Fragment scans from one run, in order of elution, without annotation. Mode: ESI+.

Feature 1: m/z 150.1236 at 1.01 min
|m/z|norm. int.|
|---|---|
|90.900|97|
|91.052|142|
|107.080|105|
|110.974|114|
|115.055|116|
|116.931|125|
|117.929|107|
|119.058|82|
|120.079|159|
|120.944|92|
|132.082|86|
|133.090|86|
|133.980|150|
|134.096|346|
|134.945|110|
|135.104|999|
|136.110|210|
|150.125|150|

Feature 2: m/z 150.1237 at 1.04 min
|m/z|norm. int.|
|---|---|
|99.979|59|
|104.048|91|
|105.071|86|
|106.063|116|
|107.074|118|
|119.071|131|
|120.082|339|
|121.088|82|
|122.095|99|
|133.087|99|
|134.097|628|
|134.947|63|
|135.104|999|
|135.990|80|
|136.109|341|

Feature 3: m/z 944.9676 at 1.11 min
|m/z|norm. int.|
|---|---|
|293.027|493|
|315.360|337|
|481.108|649|
|637.279|649|
|767.793|454|
|772.803|999|
|809.641|389|
|818.038|246|
|918.056|350|
|935.000|311|

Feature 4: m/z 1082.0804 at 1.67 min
|m/z|norm. int.|
|---|---|
|126.043|140|
|130.061|104|
|142.062|137|
|144.082|999|
|145.083|134|
|161.109|789|
|162.112|201|
|810.190|125|
|919.137|97|
|922.047|64|

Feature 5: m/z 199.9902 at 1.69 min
|m/z|norm. int.|
|---|---|
|96.942|338|
|101.953|175|
|119.959|147|
|120.952|137|
|122.949|300|
|124.005|194|
|134.945|121|
|138.935|163|
|138.957|266|
|139.954|106|
|140.956|454|
|156.960|292|
|157.956|126|
|158.969|999|
|174.970|126|
|176.984|498|
|194.987|165|
|195.994|137|

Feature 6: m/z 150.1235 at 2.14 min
|m/z|norm. int.|
|---|---|
|93.072|99|
|106.064|109|
|116.935|180|
|119.074|118|
|120.079|166|
|134.097|490|
|134.141|28|
|134.947|113|
|135.104|999|
|135.132|31|
|136.073|74|
|136.110|104|
|138.950|97|
|150.126|149|

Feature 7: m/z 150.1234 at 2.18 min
|m/z|norm. int.|
|---|---|
|91.055|93|
|91.979|82|
|94.077|77|
|106.069|66|
|107.072|65|
|119.073|53|
|120.081|285|
|121.087|65|
|134.097|302|
|135.104|999|
|136.078|38|
|136.113|62|
|137.061|24|
|137.082|55|
|150.124|89|

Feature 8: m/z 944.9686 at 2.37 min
|m/z|norm. int.|
|---|---|
|622.863|684|
|644.014|397|
|694.743|889|
|702.233|985|
|704.941|246|
|748.701|616|
|754.517|684|
|766.867|670|
|789.809|999|
|795.681|602|
|806.750|575|
|933.194|274|

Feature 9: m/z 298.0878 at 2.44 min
|m/z|norm. int.|
|---|---|
|136.062|999|
|137.066|91|
|139.005|112|
|143.997|107|
|158.933|160|
|160.990|89|
|165.076|151|
|172.962|105|
|194.905|153|
|197.132|85|
|227.066|80|
|235.901|110|
|243.036|117|
|252.917|85|
|255.904|107|
|260.898|112|
|280.922|89|
|290.899|89|

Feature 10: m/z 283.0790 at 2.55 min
|m/z|norm. int.|
|---|---|
|114.968|158|
|136.062|999|
|137.066|167|
|148.991|167|
|149.129|146|
|160.988|167|
|192.933|161|
|208.109|149|
|209.910|152|
|217.926|295|
|217.967|173|
|219.138|182|
|227.894|170|
|236.910|194|
|252.925|155|
|256.947|191|
|262.947|167|
|280.949|140|

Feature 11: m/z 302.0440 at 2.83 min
|m/z|norm. int.|
|---|---|
|105.032|756|
|129.101|999|
|169.913|756|
|173.093|692|
|179.047|679|
|188.970|768|
|195.905|628|
|205.944|909|
|213.088|730|
|224.092|640|
|248.964|679|
|255.144|717|
|257.895|858|
|258.115|717|
|266.171|717|
|269.918|935|
|270.857|679|
|291.120|819|

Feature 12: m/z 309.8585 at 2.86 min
|m/z|norm. int.|
|---|---|
|101.106|204|
|113.059|197|
|116.071|200|
|129.103|999|
|130.104|244|
|148.059|260|
|191.118|191|
|199.182|501|
|202.163|188|
|213.161|219|
|226.158|526|
|231.097|260|
|251.129|197|
|257.196|341|
|258.198|204|
|260.936|188|
|270.910|216|
|301.679|699|

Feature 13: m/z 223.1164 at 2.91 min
|m/z|norm. int.|
|---|---|
|101.951|181|
|116.050|109|
|116.926|127|
|117.068|218|
|118.068|121|
|121.066|113|
|124.991|125|
|128.049|140|
|128.987|136|
|140.011|113|
|143.078|240|
|144.080|999|
|145.082|183|
|150.960|109|
|155.060|148|
|161.936|113|
|162.133|130|
|199.077|136|

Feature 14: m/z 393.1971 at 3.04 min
|m/z|norm. int.|
|---|---|
|60.008|482|
|129.107|999|
|135.089|482|
|144.067|570|
|150.035|526|
|185.100|508|
|211.060|500|
|228.935|596|
|242.079|596|
|269.114|535|
|274.897|578|
|281.099|561|
|315.385|587|
|323.176|596|
|351.099|535|
|370.199|517|
|372.892|596|
|374.203|535|

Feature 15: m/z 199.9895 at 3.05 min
|m/z|norm. int.|
|---|---|
|101.083|185|
|101.948|182|
|114.950|215|
|116.933|178|
|122.945|185|
|134.940|151|
|138.955|333|
|139.007|195|
|140.961|999|
|150.954|148|
|156.959|357|
|158.972|602|
|160.965|242|
|163.917|158|
|174.974|653|
|175.974|202|
|176.978|434|
|177.977|178|

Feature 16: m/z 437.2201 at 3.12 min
|m/z|norm. int.|
|---|---|
|101.075|616|
|101.107|663|
|111.092|607|
|129.104|999|
|130.095|579|
|147.049|569|
|165.053|513|
|211.062|551|
|222.017|597|
|223.151|588|
|252.101|504|
|259.918|569|
|271.089|541|
|277.036|588|
|282.060|597|
|303.181|513|
|381.168|541|
|421.168|569|

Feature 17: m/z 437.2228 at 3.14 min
|m/z|norm. int.|
|---|---|
|103.061|555|
|110.071|860|
|110.110|610|
|157.067|518|
|157.102|555|
|193.038|601|
|200.914|805|
|227.108|518|
|267.969|583|
|274.178|546|
|301.949|546|
|306.858|583|
|313.137|703|
|323.359|564|
|324.200|527|
|340.081|546|
|378.194|564|
|382.187|999|

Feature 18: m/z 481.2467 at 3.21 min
|m/z|norm. int.|
|---|---|
|111.075|692|
|120.083|658|
|159.092|613|
|159.109|590|
|172.117|681|
|188.150|783|
|200.142|772|
|207.094|602|
|221.081|590|
|253.151|681|
|265.100|749|
|281.135|999|
|288.109|670|
|303.684|658|
|368.909|658|
|380.167|613|
|381.891|590|
|396.147|647|

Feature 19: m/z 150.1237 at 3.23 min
|m/z|norm. int.|
|---|---|
|94.071|62|
|95.074|64|
|105.067|45|
|106.061|49|
|108.085|70|
|110.974|50|
|117.071|41|
|119.073|51|
|120.081|172|
|121.088|59|
|134.097|389|
|135.104|999|
|136.106|283|
|137.069|39|
|137.109|57|
|145.031|57|
|148.112|59|
|150.125|128|

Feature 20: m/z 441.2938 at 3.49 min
|m/z|norm. int.|
|---|---|
|116.071|495|
|117.075|39|
|135.075|38|
|185.166|999|
|186.166|136|
|195.143|39|
|196.146|42|
|199.179|70|
|213.161|606|
|214.164|134|
|221.206|47|
|227.172|59|
|229.154|202|
|247.093|41|
|253.231|40|
|323.116|51|
|367.439|37|
|391.145|39|

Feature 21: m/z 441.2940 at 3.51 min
|m/z|norm. int.|
|---|---|
|116.071|470|
|119.080|117|
|132.082|101|
|173.064|117|
|185.166|999|
|200.188|94|
|213.160|572|
|214.162|104|
|227.176|156|
|229.156|161|
|230.159|99|
|239.088|97|
|261.918|97|
|272.044|104|
|287.896|112|
|320.834|106|
|342.870|114|
|398.199|94|

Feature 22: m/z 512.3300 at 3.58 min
|m/z|norm. int.|
|---|---|
|116.074|430|
|120.085|333|
|143.119|394|
|171.113|999|
|172.121|289|
|214.118|166|
|229.159|228|
|231.057|164|
|238.116|191|
|239.177|339|
|244.127|166|
|256.111|214|
|281.142|175|
|284.201|674|
|285.201|247|
|339.722|180|
|382.125|166|
|458.921|191|

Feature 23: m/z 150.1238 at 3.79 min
|m/z|norm. int.|
|---|---|
|93.070|75|
|106.065|58|
|107.076|65|
|109.087|56|
|120.081|295|
|121.086|61|
|122.104|61|
|134.096|999|
|134.943|67|
|135.054|54|
|135.104|981|
|135.129|52|
|136.108|155|
|137.083|64|
|138.093|44|
|148.117|54|

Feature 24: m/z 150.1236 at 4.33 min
|m/z|norm. int.|
|---|---|
|93.059|42|
|94.062|36|
|94.085|39|
|95.091|36|
|100.973|31|
|103.055|42|
|104.007|41|
|116.056|53|
|120.080|175|
|122.100|42|
|124.074|34|
|133.072|36|
|134.097|415|
|135.104|999|
|136.107|121|
|138.965|35|
|148.110|35|
|150.127|126|

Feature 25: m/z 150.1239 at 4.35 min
|m/z|norm. int.|
|---|---|
|90.978|40|
|91.053|42|
|103.057|50|
|105.057|38|
|105.075|43|
|106.064|78|
|107.073|75|
|108.908|45|
|119.073|53|
|120.080|185|
|122.021|44|
|123.100|43|
|132.082|39|
|134.097|633|
|134.939|40|
|135.104|999|
|136.109|141|
|150.126|90|

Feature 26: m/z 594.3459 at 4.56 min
|m/z|norm. int.|
|---|---|
|104.110|316|
|193.024|176|
|213.047|160|
|217.104|168|
|231.087|160|
|248.032|160|
|290.119|176|
|312.982|168|
|337.119|176|
|405.438|179|
|449.221|179|
|485.799|162|
|500.311|185|
|558.336|767|
|559.343|319|
|576.352|999|
|577.359|518|
|579.355|171|

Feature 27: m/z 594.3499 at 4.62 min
|m/z|norm. int.|
|---|---|
|104.107|580|
|105.113|80|
|113.062|81|
|132.101|129|
|157.100|91|
|178.109|92|
|233.067|95|
|255.141|88|
|334.858|89|
|480.292|113|
|508.855|103|
|532.812|105|
|558.336|222|
|559.345|195|
|560.355|117|
|570.814|98|
|576.352|999|
|577.357|337|

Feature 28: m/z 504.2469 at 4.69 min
|m/z|norm. int.|
|---|---|
|127.033|725|
|127.073|725|
|141.091|725|
|156.049|821|
|181.048|725|
|214.141|711|
|262.153|766|
|280.066|794|
|281.176|752|
|289.181|752|
|402.200|738|
|416.282|780|
|419.235|684|
|428.141|807|
|430.070|711|
|485.296|725|
|486.257|889|
|487.328|999|

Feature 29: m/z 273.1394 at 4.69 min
|m/z|norm. int.|
|---|---|
|105.071|330|
|107.087|269|
|113.986|336|
|119.086|224|
|133.099|296|
|147.118|237|
|159.120|205|
|183.072|229|
|213.129|242|
|213.173|210|
|222.137|312|
|231.137|346|
|238.082|256|
|244.132|999|
|253.136|471|

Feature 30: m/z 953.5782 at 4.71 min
|m/z|norm. int.|
|---|---|
|119.082|138|
|223.098|152|
|425.217|262|
|430.293|236|
|431.292|112|
|466.325|133|
|467.336|150|
|487.169|105|
|488.296|999|
|489.304|295|
|490.296|101|
|510.274|110|
|520.226|136|
|564.275|108|
|595.198|110|
|621.324|105|
|680.974|143|
|951.552|103|

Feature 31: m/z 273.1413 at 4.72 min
|m/z|norm. int.|
|---|---|
|105.070|354|
|107.086|618|
|159.966|376|
|173.006|460|
|188.088|399|
|194.906|354|
|197.110|376|
|198.113|410|
|199.110|354|
|209.091|382|
|210.952|376|
|219.103|354|
|223.157|393|
|226.117|825|
|241.154|382|
|243.800|365|
|244.131|999|
|253.135|359|

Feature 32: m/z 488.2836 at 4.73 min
|m/z|norm. int.|
|---|---|
|127.075|254|
|135.040|318|
|191.066|268|
|199.097|286|
|240.036|245|
|261.116|277|
|280.925|386|
|290.919|272|
|309.156|281|
|317.165|268|
|319.247|291|
|366.878|281|
|396.259|300|
|413.263|359|
|414.265|422|
|415.271|263|
|470.293|999|
|471.293|567|

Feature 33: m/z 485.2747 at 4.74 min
|m/z|norm. int.|
|---|---|
|135.003|270|
|153.053|304|
|197.091|323|
|209.086|362|
|215.039|275|
|240.055|270|
|291.126|309|
|294.911|270|
|337.258|492|
|348.928|299|
|371.160|319|
|410.249|362|
|412.283|999|
|413.282|294|
|433.999|256|
|451.308|270|
|483.215|265|
|483.282|270|

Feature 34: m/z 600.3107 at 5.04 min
|m/z|norm. int.|
|---|---|
|124.998|171|
|133.109|187|
|184.072|999|
|196.117|141|
|197.082|168|
|201.185|141|
|258.064|166|
|281.179|176|
|307.117|157|
|322.082|171|
|329.135|149|
|334.905|155|
|343.142|155|
|381.235|141|
|436.886|185|
|448.927|166|
|471.139|166|
|585.345|174|

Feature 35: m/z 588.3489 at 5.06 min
|m/z|norm. int.|
|---|---|
|104.107|98|
|107.967|72|
|124.997|75|
|158.964|77|
|184.073|999|
|185.078|203|
|186.076|92|
|205.163|86|
|233.137|72|
|258.117|75|
|277.152|96|
|306.183|81|
|310.138|85|
|363.153|78|
|392.138|74|
|393.258|102|
|417.936|108|
|523.286|84|

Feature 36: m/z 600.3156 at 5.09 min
|m/z|norm. int.|
|---|---|
|104.107|282|
|119.086|146|
|137.097|154|
|139.016|149|
|153.129|154|
|169.087|159|
|184.072|999|
|185.081|313|
|203.149|164|
|205.907|146|
|236.164|167|
|283.114|185|
|287.127|175|
|312.103|146|
|413.266|151|
|417.259|167|
|452.976|159|
|585.162|187|

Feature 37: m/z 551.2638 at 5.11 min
|m/z|norm. int.|
|---|---|
|107.087|165|
|111.115|220|
|141.146|184|
|144.040|168|
|209.147|178|
|215.115|175|
|265.145|188|
|275.157|188|
|309.892|210|
|325.046|194|
|335.225|178|
|369.276|255|
|373.968|191|
|387.220|210|
|390.260|171|
|395.238|194|
|473.067|175|
|549.265|999|

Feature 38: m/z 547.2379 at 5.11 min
|m/z|norm. int.|
|---|---|
|164.923|888|
|205.048|856|
|205.085|746|
|251.094|761|
|251.123|984|
|261.937|984|
|275.065|746|
|292.085|999|
|297.127|761|
|315.092|809|
|344.112|999|
|387.125|999|
|387.215|793|
|390.189|746|
|390.818|951|
|401.218|825|
|417.159|920|
|511.115|840|

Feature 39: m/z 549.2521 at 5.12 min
|m/z|norm. int.|
|---|---|
|123.050|119|
|175.075|183|
|221.158|137|
|231.117|119|
|265.139|115|
|265.220|128|
|283.118|163|
|301.154|140|
|307.190|131|
|315.138|154|
|317.194|128|
|339.161|167|
|394.889|119|
|452.281|124|
|492.243|156|
|519.287|117|
|547.250|339|
|549.260|999|

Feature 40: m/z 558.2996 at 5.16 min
|m/z|norm. int.|
|---|---|
|139.091|171|
|155.004|177|
|159.112|174|
|183.067|195|
|184.074|999|
|209.063|171|
|221.111|183|
|236.152|177|
|281.179|160|
|321.140|239|
|371.202|189|
|383.231|163|
|389.038|183|
|395.138|236|
|419.944|186|
|423.250|160|
|424.836|192|
|465.115|186|

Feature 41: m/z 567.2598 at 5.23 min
|m/z|norm. int.|
|---|---|
|165.051|145|
|194.099|147|
|201.038|219|
|204.075|152|
|251.130|138|
|277.111|140|
|312.131|138|
|331.094|214|
|358.123|283|
|359.131|221|
|389.148|185|
|431.937|178|
|441.171|999|
|442.177|319|
|478.489|183|
|511.327|174|
|549.271|209|
|550.271|166|

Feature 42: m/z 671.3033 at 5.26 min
|m/z|norm. int.|
|---|---|
|137.059|671|
|158.959|726|
|162.098|808|
|215.179|671|
|217.119|862|
|235.104|849|
|251.094|835|
|263.121|712|
|279.187|822|
|284.083|931|
|293.118|999|
|344.146|917|
|373.268|712|
|380.893|684|
|501.867|684|
|607.257|849|
|639.281|753|
|669.304|671|

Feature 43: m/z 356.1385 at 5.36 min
|m/z|norm. int.|
|---|---|
|131.001|230|
|133.100|195|
|147.029|266|
|156.036|639|
|158.995|238|
|170.994|291|
|191.024|235|
|194.096|315|
|217.041|210|
|219.051|201|
|228.058|559|
|237.065|246|
|261.030|199|
|275.122|999|
|279.039|195|
|293.055|513|
|311.064|336|
|313.146|591|

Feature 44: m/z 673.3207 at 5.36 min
|m/z|norm. int.|
|---|---|
|105.068|346|
|121.102|331|
|135.117|430|
|145.103|372|
|159.116|452|
|161.131|557|
|163.061|346|
|163.149|532|
|169.104|339|
|173.134|510|
|213.163|365|
|215.179|999|
|229.198|781|
|239.178|789|
|257.191|605|
|331.228|390|
|349.237|527|
|671.327|530|

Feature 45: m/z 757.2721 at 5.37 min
|m/z|norm. int.|
|---|---|
|253.098|179|
|275.049|215|
|293.057|264|
|306.827|192|
|311.069|160|
|321.050|277|
|340.067|189|
|385.208|221|
|437.094|160|
|441.151|182|
|455.103|999|
|565.302|179|
|566.864|199|
|586.539|163|
|629.796|199|
|655.234|172|
|711.305|189|
|712.310|225|

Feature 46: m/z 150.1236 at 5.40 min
|m/z|norm. int.|
|---|---|
|91.052|37|
|103.056|29|
|106.061|28|
|106.075|25|
|107.070|27|
|108.085|23|
|116.931|27|
|118.065|22|
|120.082|426|
|121.088|37|
|122.099|71|
|131.068|28|
|132.088|27|
|134.097|502|
|135.104|999|
|136.108|160|

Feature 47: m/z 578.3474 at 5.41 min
|m/z|norm. int.|
|---|---|
|104.105|999|
|132.105|841|
|184.073|815|
|187.112|570|
|205.131|473|
|216.082|500|
|219.112|473|
|303.233|561|
|306.153|587|
|325.122|526|
|342.895|491|
|352.211|508|
|382.195|517|
|416.785|464|
|439.264|587|
|561.350|850|
|575.206|552|
|576.348|561|

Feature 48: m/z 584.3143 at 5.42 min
|m/z|norm. int.|
|---|---|
|93.078|174|
|104.107|539|
|131.082|162|
|135.079|149|
|142.086|184|
|155.068|144|
|184.074|999|
|185.077|271|
|187.115|137|
|308.174|154|
|433.925|129|
|447.250|137|
|453.374|147|
|480.786|144|
|522.221|154|
|566.326|308|
|567.331|142|
|568.346|179|

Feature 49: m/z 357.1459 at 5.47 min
|m/z|norm. int.|
|---|---|
|138.026|170|
|147.033|178|
|156.036|999|
|170.994|177|
|191.023|191|
|194.096|193|
|195.105|202|
|219.052|236|
|228.056|595|
|235.049|183|
|237.066|268|
|261.025|151|
|275.120|477|
|276.130|405|
|293.053|468|
|294.060|181|
|311.062|222|
|315.163|165|

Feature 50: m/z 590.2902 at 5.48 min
|m/z|norm. int.|
|---|---|
|104.108|67|
|173.023|64|
|175.155|78|
|179.146|71|
|184.075|204|
|263.196|64|
|289.214|176|
|331.265|187|
|332.266|64|
|349.273|185|
|359.304|62|
|361.271|53|
|387.285|128|
|405.299|999|
|406.302|333|
|407.306|64|
|418.293|134|
|468.259|86|

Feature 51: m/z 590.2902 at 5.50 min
|m/z|norm. int.|
|---|---|
|149.136|80|
|175.148|159|
|184.074|999|
|185.073|115|
|186.077|89|
|260.058|110|
|289.217|267|
|294.218|114|
|299.206|77|
|331.265|239|
|332.267|91|
|349.272|150|
|387.294|138|
|405.298|729|
|406.299|209|
|418.293|125|
|468.249|92|
|588.367|95|

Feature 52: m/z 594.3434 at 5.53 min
|m/z|norm. int.|
|---|---|
|104.107|180|
|132.102|999|
|235.132|216|
|237.088|252|
|265.074|183|
|306.151|312|
|310.137|186|
|313.159|183|
|346.188|366|
|386.213|294|
|387.225|174|
|406.302|204|
|406.333|240|
|428.227|207|
|468.263|294|
|470.275|189|
|536.285|180|
|562.362|210|

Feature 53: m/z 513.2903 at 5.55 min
|m/z|norm. int.|
|---|---|
|135.122|344|
|149.098|310|
|157.098|444|
|161.135|506|
|162.133|258|
|171.116|391|
|173.133|348|
|175.148|202|
|184.073|999|
|199.150|304|
|201.133|205|
|231.205|276|
|241.197|679|
|242.204|310|
|259.207|406|
|260.210|372|
|267.090|375|
|433.308|245|

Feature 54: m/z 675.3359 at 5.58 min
|m/z|norm. int.|
|---|---|
|95.090|217|
|147.119|190|
|151.112|196|
|157.097|186|
|163.059|366|
|215.182|200|
|230.924|196|
|241.196|237|
|259.205|504|
|322.104|220|
|333.248|254|
|351.246|210|
|352.256|207|
|365.215|180|
|477.154|203|
|486.226|193|
|585.162|190|
|673.335|999|

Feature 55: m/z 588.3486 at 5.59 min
|m/z|norm. int.|
|---|---|
|91.054|50|
|93.072|46|
|104.106|203|
|124.087|44|
|179.143|53|
|184.074|999|
|242.037|46|
|308.108|44|
|331.262|113|
|332.268|48|
|387.289|68|
|388.295|64|
|389.431|51|
|405.300|115|
|418.296|109|
|485.261|61|
|503.277|161|
|570.358|54|

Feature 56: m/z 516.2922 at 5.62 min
|m/z|norm. int.|
|---|---|
|104.107|412|
|105.070|100|
|119.083|115|
|125.001|87|
|146.059|120|
|174.134|89|
|175.078|89|
|181.032|124|
|181.088|139|
|184.075|999|
|185.079|250|
|185.100|100|
|216.182|105|
|233.122|100|
|279.081|91|
|323.191|113|
|346.172|124|
|499.299|118|

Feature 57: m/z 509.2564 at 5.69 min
|m/z|norm. int.|
|---|---|
|135.008|862|
|151.080|821|
|163.146|835|
|197.133|889|
|205.197|835|
|210.138|903|
|223.095|931|
|234.952|794|
|241.109|848|
|243.090|807|
|255.148|780|
|265.026|794|
|313.688|766|
|374.130|999|
|383.212|794|
|422.199|766|
|449.269|766|
|507.296|903|

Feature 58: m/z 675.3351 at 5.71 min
|m/z|norm. int.|
|---|---|
|109.031|746|
|109.102|721|
|137.101|784|
|159.127|721|
|163.148|872|
|168.079|784|
|171.122|771|
|177.130|822|
|261.224|999|
|295.161|797|
|379.206|835|
|418.201|822|
|423.660|771|
|486.389|948|
|519.483|734|
|525.109|771|
|605.293|734|
|672.851|961|

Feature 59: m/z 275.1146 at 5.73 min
|m/z|norm. int.|
|---|---|
|97.028|351|
|107.085|507|
|110.973|288|
|112.989|230|
|117.019|188|
|119.083|188|
|131.002|999|
|133.105|304|
|147.031|370|
|149.011|307|
|156.037|523|
|157.036|190|
|159.003|280|
|166.085|185|
|191.936|198|
|205.063|190|
|210.958|206|
|211.981|233|

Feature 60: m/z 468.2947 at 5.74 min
|m/z|norm. int.|
|---|---|
|105.108|165|
|119.082|207|
|123.083|172|
|156.036|178|
|177.124|200|
|184.075|999|
|194.099|181|
|209.106|210|
|237.024|178|
|249.190|200|
|285.239|165|
|296.228|181|
|317.856|207|
|322.879|200|
|352.827|185|
|369.854|188|
|375.116|188|
|420.821|191|

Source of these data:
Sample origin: Acropora yongei
Mass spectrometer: maXis
Study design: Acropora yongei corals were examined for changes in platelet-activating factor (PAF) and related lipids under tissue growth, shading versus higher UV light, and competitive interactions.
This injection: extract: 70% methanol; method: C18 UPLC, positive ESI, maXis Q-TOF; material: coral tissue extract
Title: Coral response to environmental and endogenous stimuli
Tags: coral, bleaching, growth, ontogeny
